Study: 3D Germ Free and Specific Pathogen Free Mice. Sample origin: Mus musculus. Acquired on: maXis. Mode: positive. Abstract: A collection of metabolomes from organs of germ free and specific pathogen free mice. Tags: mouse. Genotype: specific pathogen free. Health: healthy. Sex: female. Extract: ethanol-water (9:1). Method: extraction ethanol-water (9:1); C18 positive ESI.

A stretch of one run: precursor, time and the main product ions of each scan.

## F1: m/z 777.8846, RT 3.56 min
133.065 <25>
187.075 <23>
227.067 <42>
233.152 <15>
245.077 <32>
262.099 <24>
316.115 <69>
316.166 <16>
318.129 <22>
333.131 <16>
387.148 <100>
486.212 <45>
554.166 <19>
572.918 <15>

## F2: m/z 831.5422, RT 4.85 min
143.087 <8>
184.074 <8>
213.123 <8>
235.111 <9>
242.077 <10>
375.139 <9>
399.222 <8>
401.203 <11>
425.248 <14>
427.265 <100>
427.359 <9>
428.269 <25>
451.219 <11>
484.274 <8>

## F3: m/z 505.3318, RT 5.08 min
84.089 <14>
106.072 <14>
121.107 <17>
171.123 <14>
180.147 <17>
193.084 <14>
218.052 <16>
284.022 <18>
309.136 <14>
318.248 <14>
349.051 <16>
423.012 <15>
503.227 <14>
505.334 <100>

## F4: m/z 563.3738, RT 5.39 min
86.102 <13>
98.991 <13>
116.083 <13>
140.076 <18>
166.098 <13>
199.001 <13>
277.018 <13>
315.110 <13>
337.104 <12>
350.360 <16>
361.165 <12>
381.150 <12>
490.312 <13>
563.376 <100>

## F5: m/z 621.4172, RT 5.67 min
104.112 <12>
160.047 <9>
184.077 <10>
227.112 <12>
234.151 <10>
247.082 <11>
254.936 <10>
272.084 <10>
374.196 <10>
397.211 <10>
443.127 <12>
539.325 <12>
597.207 <10>
621.416 <100>

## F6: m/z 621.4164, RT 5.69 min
89.875 <12>
120.090 <12>
123.090 <17>
184.071 <13>
291.786 <11>
327.217 <12>
335.114 <12>
343.171 <11>
361.274 <11>
418.473 <11>
430.069 <13>
474.286 <14>
560.147 <13>
621.413 <100>

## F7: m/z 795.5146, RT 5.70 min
129.108 <7>
160.079 <8>
177.166 <8>
213.091 <7>
277.021 <8>
280.006 <7>
402.179 <7>
405.225 <11>
407.246 <9>
409.258 <100>
410.256 <38>
425.013 <7>
445.216 <7>
447.229 <7>

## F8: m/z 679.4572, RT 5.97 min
86.109 <10>
137.075 <10>
142.947 <18>
169.121 <10>
184.077 <15>
212.129 <11>
292.303 <10>
309.245 <11>
341.109 <9>
361.108 <12>
371.192 <10>
387.142 <11>
620.980 <13>
679.457 <100>

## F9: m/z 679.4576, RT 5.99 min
122.080 <7>
135.037 <7>
162.832 <10>
185.097 <7>
197.132 <8>
207.035 <9>
285.071 <8>
351.190 <12>
368.252 <8>
407.241 <9>
435.230 <7>
466.204 <9>
614.423 <7>
679.457 <100>

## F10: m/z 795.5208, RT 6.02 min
129.105 <12>
405.216 <25>
406.228 <12>
407.240 <42>
408.243 <26>
409.254 <100>
410.256 <57>
411.264 <11>
446.271 <11>
495.156 <12>
511.739 <12>
550.791 <12>
662.764 <12>
681.330 <14>

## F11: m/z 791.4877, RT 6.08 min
86.107 <11>
359.211 <8>
403.244 <14>
404.206 <9>
405.217 <15>
406.232 <9>
407.240 <100>
408.244 <38>
409.256 <23>
410.260 <11>
483.084 <8>
526.125 <8>
574.312 <9>
643.047 <9>

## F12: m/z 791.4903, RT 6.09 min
62.062 <5>
146.118 <6>
239.135 <5>
331.127 <6>
369.176 <5>
403.207 <5>
405.228 <5>
407.240 <100>
408.240 <38>
409.250 <11>
410.256 <8>
433.251 <10>
495.258 <5>
497.082 <5>

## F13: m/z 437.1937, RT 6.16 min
119.092 <10>
153.029 <10>
184.076 <24>
192.044 <10>
195.075 <13>
232.093 <10>
250.954 <10>
260.142 <10>
278.946 <10>
306.374 <11>
320.980 <10>
327.236 <10>
432.198 <11>
437.194 <100>

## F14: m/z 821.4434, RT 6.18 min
136.078 <6>
171.110 <6>
233.194 <5>
258.145 <6>
405.221 <6>
407.238 <34>
408.245 <21>
409.245 <7>
436.702 <6>
437.193 <100>
438.196 <39>
438.345 <6>
439.200 <7>
453.168 <7>

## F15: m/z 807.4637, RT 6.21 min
151.117 <5>
153.085 <5>
155.111 <6>
330.124 <5>
381.712 <5>
391.249 <11>
393.145 <5>
407.239 <5>
437.193 <100>
438.196 <29>
438.259 <9>
439.198 <10>
490.289 <5>
522.211 <5>

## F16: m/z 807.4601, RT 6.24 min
126.110 <5>
143.111 <5>
184.077 <9>
277.100 <6>
319.010 <5>
391.241 <6>
393.258 <10>
407.238 <22>
423.207 <7>
437.192 <100>
438.199 <24>
439.201 <6>
439.261 <6>
740.331 <5>

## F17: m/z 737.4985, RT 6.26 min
119.066 <12>
150.829 <14>
173.133 <14>
221.077 <13>
280.076 <15>
351.195 <34>
365.232 <15>
369.189 <29>
370.197 <14>
393.267 <20>
395.308 <13>
407.236 <53>
437.204 <17>
737.500 <100>

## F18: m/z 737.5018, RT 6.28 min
261.099 <9>
351.184 <16>
354.202 <10>
357.199 <22>
369.195 <18>
370.196 <10>
387.207 <17>
407.240 <28>
423.210 <17>
423.243 <15>
425.208 <14>
531.340 <10>
735.429 <12>
737.501 <100>

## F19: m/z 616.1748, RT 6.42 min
101.080 <13>
133.974 <12>
234.020 <11>
264.068 <11>
307.200 <11>
357.307 <11>
359.101 <13>
387.142 <12>
457.128 <11>
478.338 <14>
557.167 <18>
558.165 <15>
595.372 <13>
616.177 <100>

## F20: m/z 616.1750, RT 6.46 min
184.075 <8>
185.081 <6>
233.236 <8>
270.329 <6>
335.215 <8>
338.106 <6>
341.060 <6>
363.207 <7>
431.264 <7>
557.160 <59>
558.168 <11>
559.167 <6>
614.169 <11>
616.175 <100>

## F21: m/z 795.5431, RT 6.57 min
104.117 <14>
130.060 <25>
184.079 <28>
258.155 <15>
262.230 <16>
383.221 <19>
393.262 <29>
400.658 <15>
407.238 <47>
423.274 <44>
424.270 <21>
427.245 <22>
619.851 <14>
795.549 <100>

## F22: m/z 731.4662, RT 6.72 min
184.074 <9>
237.109 <9>
311.030 <6>
361.244 <7>
363.213 <31>
364.219 <12>
365.234 <9>
373.731 <7>
391.246 <100>
392.249 <38>
395.281 <8>
421.240 <9>
423.276 <8>
529.211 <7>

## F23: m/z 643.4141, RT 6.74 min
185.073 <6>
293.208 <13>
313.327 <8>
315.205 <6>
321.236 <6>
332.200 <11>
333.202 <100>
334.206 <32>
335.224 <10>
337.191 <6>
351.197 <6>
359.227 <6>
429.265 <6>
463.243 <6>

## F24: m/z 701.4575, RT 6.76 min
104.114 <2>
131.009 <2>
176.851 <2>
184.079 <6>
333.200 <3>
340.264 <3>
355.182 <4>
373.143 <2>
391.244 <100>
391.299 <7>
392.249 <20>
393.255 <12>
395.277 <4>
484.208 <3>

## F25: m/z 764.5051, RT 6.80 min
184.076 <10>
286.261 <3>
313.275 <4>
314.278 <6>
389.230 <4>
391.245 <100>
392.247 <36>
393.253 <15>
394.256 <4>
395.271 <7>
397.183 <5>
454.291 <4>
496.340 <3>
518.343 <5>

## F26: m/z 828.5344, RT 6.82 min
104.115 <23>
175.135 <5>
321.055 <5>
335.278 <6>
391.243 <5>
433.253 <5>
459.247 <23>
460.248 <6>
496.335 <6>
497.337 <6>
518.319 <100>
519.325 <14>
520.319 <9>
552.295 <5>

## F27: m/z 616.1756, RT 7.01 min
86.106 <5>
184.077 <10>
301.214 <19>
313.278 <5>
317.211 <5>
319.225 <100>
320.228 <20>
347.225 <4>
435.271 <11>
436.265 <5>
558.174 <7>
559.259 <14>
560.264 <6>
616.179 <10>

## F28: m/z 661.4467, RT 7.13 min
113.973 <18>
184.078 <86>
288.080 <14>
333.204 <44>
343.775 <15>
349.240 <36>
350.236 <15>
364.277 <15>
367.187 <14>
393.258 <49>
601.294 <23>
603.328 <17>
617.181 <19>
661.450 <100>

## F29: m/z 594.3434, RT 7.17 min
86.106 <8>
87.052 <9>
95.099 <5>
125.007 <6>
184.078 <100>
185.080 <10>
265.257 <10>
297.200 <4>
317.213 <8>
339.290 <5>
349.240 <6>
453.323 <20>
454.326 <14>
478.334 <5>

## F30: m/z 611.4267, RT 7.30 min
86.103 <7>
106.099 <7>
113.068 <7>
125.008 <10>
184.077 <91>
185.080 <15>
279.268 <7>
293.207 <8>
316.799 <7>
317.208 <100>
318.213 <14>
339.197 <7>
556.170 <7>
609.400 <9>

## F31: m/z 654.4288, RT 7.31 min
86.106 <8>
125.005 <8>
132.952 <10>
133.087 <9>
141.015 <10>
184.077 <100>
185.082 <14>
317.203 <11>
335.223 <9>
366.210 <9>
393.200 <9>
462.383 <10>
471.343 <11>
484.361 <9>

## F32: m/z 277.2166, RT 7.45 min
91.062 <9>
93.039 <13>
106.087 <9>
111.049 <9>
115.057 <11>
116.015 <8>
117.072 <8>
119.053 <8>
120.096 <7>
121.038 <14>
149.027 <100>
179.082 <8>
203.101 <9>
216.099 <9>

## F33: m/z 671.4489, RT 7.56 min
184.077 <40>
279.943 <5>
341.206 <6>
345.232 <7>
347.218 <100>
347.261 <7>
348.083 <6>
348.226 <13>
349.230 <9>
373.237 <10>
375.250 <6>
375.265 <7>
543.131 <6>
609.320 <6>

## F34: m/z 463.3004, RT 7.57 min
135.048 <17>
140.072 <33>
147.120 <19>
155.015 <18>
160.961 <18>
184.082 <23>
212.117 <23>
228.988 <20>
238.199 <20>
293.313 <18>
297.183 <19>
337.161 <23>
338.343 <20>
463.303 <100>

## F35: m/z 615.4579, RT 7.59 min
219.097 <2>
315.189 <2>
316.197 <2>
317.209 <2>
319.225 <100>
320.227 <25>
321.233 <10>
337.261 <3>

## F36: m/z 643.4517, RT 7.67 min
137.139 <6>
184.077 <28>
185.075 <6>
197.012 <6>
317.206 <11>
319.224 <100>
320.225 <18>
321.237 <12>
347.219 <46>
348.219 <19>
349.270 <7>
357.190 <7>
376.252 <6>
587.293 <7>

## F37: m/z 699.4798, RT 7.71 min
123.050 <12>
184.075 <27>
185.136 <10>
347.216 <100>
348.223 <27>
373.228 <10>
375.253 <71>
376.255 <15>
377.264 <15>
379.207 <22>
379.245 <14>
439.340 <33>
440.337 <10>
463.350 <11>

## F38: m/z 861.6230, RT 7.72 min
184.076 <42>
184.107 <5>
217.082 <6>
310.316 <6>
314.275 <8>
347.219 <15>
489.309 <5>
534.337 <5>
537.393 <100>
538.397 <48>
539.394 <10>
539.555 <5>
540.402 <13>
843.508 <6>

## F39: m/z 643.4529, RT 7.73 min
184.076 <16>
293.211 <11>
319.224 <16>
320.233 <33>
321.236 <16>
343.231 <13>
345.233 <14>
347.218 <100>
348.221 <25>
361.275 <11>
367.238 <10>
504.371 <13>
601.300 <10>
625.322 <10>

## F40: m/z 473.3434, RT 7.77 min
84.100 <9>
87.012 <13>
129.053 <10>
143.106 <9>
177.137 <9>
205.055 <12>
241.165 <11>
255.158 <10>
303.166 <9>
306.218 <10>
327.142 <9>
417.234 <10>
428.319 <10>
473.343 <100>

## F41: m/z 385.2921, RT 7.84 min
125.103 <5>
137.103 <6>
145.125 <8>
149.098 <6>
162.941 <7>
171.076 <5>
238.868 <5>
272.812 <5>
324.325 <49>
324.387 <5>
325.329 <11>
325.379 <5>
326.326 <5>
385.292 <100>

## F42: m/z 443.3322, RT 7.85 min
109.109 <14>
161.132 <14>
163.991 <12>
165.090 <22>
175.006 <12>
182.124 <12>
184.080 <13>
194.128 <30>
198.090 <15>
212.131 <11>
253.044 <15>
313.218 <12>
323.220 <12>
443.333 <100>

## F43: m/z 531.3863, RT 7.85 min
146.106 <8>
153.071 <8>
189.124 <9>
220.141 <7>
234.038 <7>
242.296 <8>
262.143 <8>
269.062 <7>
289.120 <7>
293.183 <8>
319.227 <7>
375.308 <8>
432.268 <7>
531.385 <100>

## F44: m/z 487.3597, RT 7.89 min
97.072 <7>
113.066 <10>
125.092 <8>
134.103 <8>
142.954 <7>
149.006 <7>
162.054 <7>
184.071 <9>
223.139 <9>
295.089 <7>
302.199 <8>
312.181 <7>
377.190 <8>
487.360 <100>

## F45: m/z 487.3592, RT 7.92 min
131.093 <9>
135.007 <7>
162.075 <6>
183.056 <10>
186.080 <6>
243.073 <8>
274.130 <7>
301.174 <7>
315.215 <8>
367.185 <7>
449.017 <6>
475.412 <6>
485.333 <7>
487.358 <100>

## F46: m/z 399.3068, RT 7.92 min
85.035 <15>
95.099 <14>
115.937 <15>
143.094 <13>
156.148 <12>
175.121 <17>
184.074 <13>
184.873 <14>
249.217 <12>
267.200 <14>
296.295 <24>
311.247 <18>
397.240 <14>
399.307 <100>

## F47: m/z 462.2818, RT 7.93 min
86.109 <14>
134.128 <17>
180.150 <21>
181.127 <39>
208.137 <35>
210.150 <15>
216.105 <21>
226.146 <31>
227.152 <15>
290.136 <26>
337.210 <15>
402.253 <35>
460.262 <15>
462.282 <100>

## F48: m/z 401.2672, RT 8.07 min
86.115 <17>
101.070 <18>
108.063 <17>
111.086 <15>
117.075 <13>
121.074 <15>
181.087 <14>
184.125 <15>
185.084 <13>
191.177 <14>
197.138 <15>
223.199 <14>
283.269 <27>
399.308 <100>

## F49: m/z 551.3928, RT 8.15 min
184.087 <20>
206.132 <24>
243.142 <22>
245.167 <24>
263.232 <21>
266.142 <24>
290.155 <21>
338.847 <23>
374.256 <100>
374.752 <32>
476.019 <21>
548.266 <23>
548.316 <48>
549.316 <67>

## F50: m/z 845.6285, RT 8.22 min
52.009 <7>
171.071 <7>
184.076 <73>
203.130 <10>
213.111 <6>
331.225 <65>
332.229 <13>
521.367 <6>
537.392 <100>
537.493 <6>
537.772 <7>
538.398 <56>
539.396 <12>
826.507 <9>

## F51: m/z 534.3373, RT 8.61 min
111.053 <9>
143.022 <19>
150.146 <9>
184.080 <19>
203.107 <10>
231.128 <9>
349.661 <10>
358.804 <11>
422.214 <29>
422.274 <18>
423.220 <12>
475.321 <10>
531.388 <9>
534.340 <100>

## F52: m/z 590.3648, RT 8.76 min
72.977 <9>
188.147 <9>
195.105 <9>
207.139 <13>
223.097 <12>
234.150 <18>
262.150 <20>
280.157 <18>
418.224 <12>
470.326 <10>
530.342 <18>
531.343 <12>
588.344 <13>
590.362 <100>

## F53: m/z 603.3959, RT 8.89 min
63.011 <19>
223.190 <17>
269.156 <21>
325.203 <15>
354.218 <19>
387.259 <18>
389.205 <18>
431.236 <19>
476.337 <17>
491.283 <15>
543.375 <27>
544.380 <20>
601.390 <17>
603.399 <100>

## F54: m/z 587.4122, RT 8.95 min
189.136 <26>
237.118 <15>
262.145 <17>
263.147 <26>
335.192 <20>
388.246 <14>
419.219 <15>
421.254 <69>
422.258 <18>
528.325 <21>
528.355 <15>
530.344 <32>
585.379 <40>
587.412 <100>

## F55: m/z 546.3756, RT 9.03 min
182.981 <8>
207.068 <9>
225.076 <19>
227.106 <8>
276.159 <14>
322.124 <12>
432.224 <15>
434.252 <39>
435.249 <17>
437.213 <10>
489.316 <9>
543.299 <9>
544.371 <8>
546.377 <100>

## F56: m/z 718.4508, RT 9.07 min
151.078 <5>
171.115 <6>
184.078 <6>
250.187 <7>
380.254 <4>
435.059 <4>
486.280 <4>
547.307 <5>
605.294 <4>
655.433 <5>
658.435 <8>
715.466 <5>
716.454 <6>
718.448 <100>

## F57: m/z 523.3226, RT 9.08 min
121.935 <17>
151.095 <14>
199.135 <14>
241.104 <14>
313.183 <16>
331.308 <15>
341.303 <14>
363.363 <15>
381.327 <14>
441.359 <20>
445.121 <14>
483.342 <14>
521.309 <27>
523.326 <100>

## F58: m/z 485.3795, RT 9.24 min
66.905 <11>
121.109 <7>
147.088 <7>
158.086 <7>
163.033 <9>
176.157 <7>
201.087 <8>
224.072 <9>
226.076 <8>
295.188 <7>
301.136 <9>
309.185 <7>
483.374 <9>
485.379 <100>

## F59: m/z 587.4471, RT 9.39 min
128.077 <16>
135.009 <17>
292.201 <13>
295.243 <11>
303.033 <13>
345.111 <11>
366.112 <13>
376.303 <13>
391.189 <13>
478.244 <22>
521.353 <12>
560.670 <13>
585.316 <11>
587.447 <100>

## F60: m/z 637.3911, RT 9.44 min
193.087 <21>
209.082 <18>
211.099 <98>
212.106 <26>
251.094 <24>
271.119 <40>
273.128 <24>
294.209 <18>
353.123 <29>
465.237 <34>
554.408 <20>
577.409 <19>
635.385 <26>
637.393 <100>

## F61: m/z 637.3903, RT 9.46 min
205.087 <16>
206.136 <18>
209.082 <28>
211.100 <58>
219.096 <16>
251.093 <24>
288.162 <23>
295.112 <24>
336.176 <33>
353.242 <15>
359.298 <15>
634.450 <16>
635.378 <100>
637.390 <40>

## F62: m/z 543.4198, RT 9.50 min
48.067 <12>
135.085 <10>
137.065 <13>
185.087 <9>
188.117 <11>
198.082 <10>
254.136 <10>
299.156 <10>
311.293 <9>
315.982 <9>
482.385 <11>
484.387 <10>
540.402 <16>
543.420 <100>

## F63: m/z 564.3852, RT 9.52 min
107.972 <36>
240.126 <29>
258.136 <30>
259.142 <26>
310.313 <34>
370.259 <62>
392.242 <42>
452.265 <22>
482.386 <44>
504.360 <69>
505.364 <38>
515.320 <25>
561.319 <28>
564.385 <100>

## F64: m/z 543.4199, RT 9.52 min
139.078 <15>
156.070 <18>
165.095 <13>
183.069 <24>
185.085 <15>
205.101 <11>
240.125 <12>
240.200 <12>
258.139 <22>
370.261 <19>
482.381 <12>
483.298 <12>
488.298 <10>
543.422 <100>

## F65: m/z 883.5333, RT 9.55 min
131.125 <11>
184.069 <11>
227.921 <11>
233.076 <11>
263.196 <10>
300.020 <10>
415.178 <12>
416.185 <14>
528.306 <15>
551.356 <14>
677.383 <11>
848.596 <12>
881.574 <11>
883.529 <100>

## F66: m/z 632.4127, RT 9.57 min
139.046 <12>
244.138 <11>
251.091 <9>
262.140 <8>
266.141 <18>
290.143 <8>
293.172 <44>
308.151 <25>
460.258 <11>
473.668 <8>
512.297 <7>
518.282 <10>
572.389 <35>
632.414 <100>

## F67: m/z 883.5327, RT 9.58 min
142.973 <18>
184.072 <18>
193.051 <18>
247.119 <19>
261.252 <22>
377.097 <18>
416.181 <19>
518.235 <22>
546.690 <18>
577.384 <18>
584.326 <17>
640.489 <17>
881.906 <18>
883.534 <100>

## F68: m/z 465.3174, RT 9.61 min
89.067 <17>
113.077 <17>
141.058 <43>
148.059 <15>
157.053 <14>
159.068 <17>
201.056 <18>
215.063 <14>
256.946 <15>
353.191 <47>
423.331 <15>
463.302 <22>
463.310 <26>
465.319 <100>

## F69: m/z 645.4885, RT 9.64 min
113.026 <13>
119.012 <15>
184.892 <16>
227.124 <14>
249.075 <22>
271.117 <14>
278.137 <13>
344.167 <13>
359.188 <13>
502.300 <14>
535.969 <13>
625.894 <14>
634.372 <16>
645.492 <100>

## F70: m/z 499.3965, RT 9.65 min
121.109 <15>
122.106 <11>
161.062 <11>
176.065 <11>
184.890 <15>
184.908 <11>
199.166 <13>
209.120 <12>
221.080 <12>
223.095 <11>
239.105 <11>
244.840 <12>
262.050 <12>
499.397 <100>

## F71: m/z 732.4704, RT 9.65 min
184.076 <67>
184.117 <20>
260.159 <21>
288.158 <19>
305.158 <20>
306.174 <29>
324.183 <25>
336.174 <18>
500.288 <23>
560.311 <23>
645.167 <22>
672.446 <24>
730.448 <27>
732.466 <100>

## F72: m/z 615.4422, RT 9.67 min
97.074 <14>
99.052 <10>
127.040 <9>
131.075 <9>
138.068 <10>
168.055 <10>
176.075 <10>
211.094 <10>
304.825 <10>
339.272 <13>
424.809 <9>
485.421 <10>
583.390 <10>
615.446 <100>

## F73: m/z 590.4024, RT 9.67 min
135.009 <11>
289.005 <10>
310.310 <14>
311.293 <19>
327.333 <12>
366.138 <11>
394.289 <14>
413.277 <13>
418.978 <12>
478.269 <25>
479.291 <11>
497.650 <12>
588.616 <12>
590.402 <100>

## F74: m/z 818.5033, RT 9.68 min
184.077 <100>
185.082 <19>
306.197 <11>
354.154 <11>
358.213 <10>
364.163 <10>
364.231 <12>
493.212 <10>
647.428 <12>
729.581 <12>
757.499 <19>
758.489 <16>
816.432 <16>
818.499 <73>

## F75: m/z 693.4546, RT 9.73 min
125.101 <9>
126.110 <8>
211.095 <16>
228.131 <7>
345.212 <8>
437.217 <14>
485.372 <8>
505.348 <19>
551.314 <8>
631.471 <7>
690.470 <8>
691.455 <8>
691.505 <12>
693.455 <100>

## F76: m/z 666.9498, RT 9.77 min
87.053 <48>
175.135 <76>
200.130 <100>
229.148 <78>
258.162 <65>
261.169 <98>
551.327 <59>
552.336 <61>
604.432 <55>
607.384 <41>
663.470 <76>
664.502 <57>
665.436 <47>
666.947 <44>

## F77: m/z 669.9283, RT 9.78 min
87.053 <48>
124.049 <19>
145.092 <30>
171.105 <17>
229.142 <42>
240.246 <17>
280.157 <18>
316.215 <17>
409.266 <17>
415.242 <17>
568.420 <44>
666.958 <20>
668.425 <20>
669.927 <100>

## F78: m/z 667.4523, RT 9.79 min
132.108 <49>
145.088 <66>
175.134 <51>
200.127 <58>
203.130 <72>
204.137 <41>
229.138 <36>
280.155 <39>
341.188 <51>
392.207 <40>
609.396 <37>
664.432 <49>
665.431 <100>
667.443 <48>

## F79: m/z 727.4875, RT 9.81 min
184.072 <18>
304.159 <17>
361.215 <14>
362.219 <16>
388.250 <26>
560.390 <37>
561.400 <14>
563.352 <13>
685.431 <100>
685.496 <19>
686.439 <69>
687.437 <20>
725.457 <14>
727.483 <60>

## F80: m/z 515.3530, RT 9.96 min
98.072 <16>
124.113 <19>
126.110 <15>
127.091 <17>
135.092 <21>
176.070 <16>
256.124 <15>
256.265 <16>
271.045 <16>
347.145 <16>
353.231 <16>
443.089 <17>
513.402 <17>
515.351 <100>

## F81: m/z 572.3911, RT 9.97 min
125.038 <14>
176.149 <15>
202.127 <29>
248.130 <46>
288.121 <16>
400.247 <22>
401.248 <14>
460.264 <29>
512.031 <14>
512.367 <16>
513.450 <14>
569.418 <25>
570.426 <23>
572.390 <100>

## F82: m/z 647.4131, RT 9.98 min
87.053 <14>
93.082 <13>
109.113 <16>
137.138 <13>
235.136 <19>
263.130 <27>
281.142 <19>
343.208 <16>
361.216 <16>
475.262 <23>
645.410 <16>
645.447 <34>
645.484 <14>
647.413 <100>

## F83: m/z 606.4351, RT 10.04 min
217.128 <28>
235.136 <22>
258.150 <100>
276.161 <99>
277.164 <36>
304.159 <25>
322.166 <42>
323.167 <20>
336.178 <58>
337.179 <22>
364.175 <17>
434.286 <68>
494.309 <19>
606.434 <64>

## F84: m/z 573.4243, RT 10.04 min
121.068 <15>
177.093 <37>
179.076 <15>
247.105 <31>
248.127 <15>
331.235 <26>
332.241 <27>
349.172 <23>
359.225 <17>
461.292 <35>
462.294 <28>
465.246 <15>
571.411 <25>
573.422 <100>

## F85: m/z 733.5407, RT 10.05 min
120.978 <14>
179.071 <14>
184.079 <41>
185.079 <14>
206.150 <15>
210.087 <16>
305.141 <14>
319.146 <14>
325.172 <14>
362.144 <13>
384.261 <13>
649.440 <14>
671.334 <14>
733.539 <100>

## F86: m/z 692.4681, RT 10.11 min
245.067 <13>
340.210 <14>
520.328 <15>
597.464 <13>
607.408 <16>
610.467 <22>
632.446 <32>
633.448 <20>
634.455 <14>
662.473 <13>
689.448 <23>
689.514 <89>
690.525 <15>
692.468 <100>

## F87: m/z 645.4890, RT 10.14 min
131.089 <12>
209.108 <18>
233.170 <13>
317.142 <13>
320.194 <13>
362.216 <14>
380.219 <14>
486.367 <12>
562.592 <13>
597.489 <14>
627.785 <13>
643.360 <13>
643.462 <13>
645.492 <100>

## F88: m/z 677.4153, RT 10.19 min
193.088 <11>
239.092 <60>
313.161 <12>
495.267 <50>
496.269 <18>
551.327 <40>
551.398 <12>
607.388 <100>
608.403 <21>
663.450 <44>
664.459 <19>
674.456 <26>
675.471 <12>
677.412 <32>

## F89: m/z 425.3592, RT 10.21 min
121.107 <10>
169.101 <9>
173.136 <9>
180.182 <9>
187.006 <9>
207.010 <9>
218.934 <9>
221.154 <11>
229.159 <9>
258.282 <7>
315.121 <8>
422.677 <8>
423.699 <12>
425.359 <100>

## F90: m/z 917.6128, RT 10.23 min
415.176 <51>
416.178 <20>
471.238 <67>
473.240 <19>
527.300 <100>
528.299 <35>
563.224 <19>
581.235 <63>
582.238 <25>
637.300 <26>
638.302 <27>
675.356 <19>
693.365 <46>
731.410 <29>

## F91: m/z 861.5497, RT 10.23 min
415.172 <100>
416.180 <19>
471.237 <87>
472.237 <32>
527.298 <92>
528.302 <49>
563.229 <18>
581.232 <18>
619.285 <32>
620.281 <17>
637.295 <23>
693.369 <19>
694.370 <17>
861.550 <35>
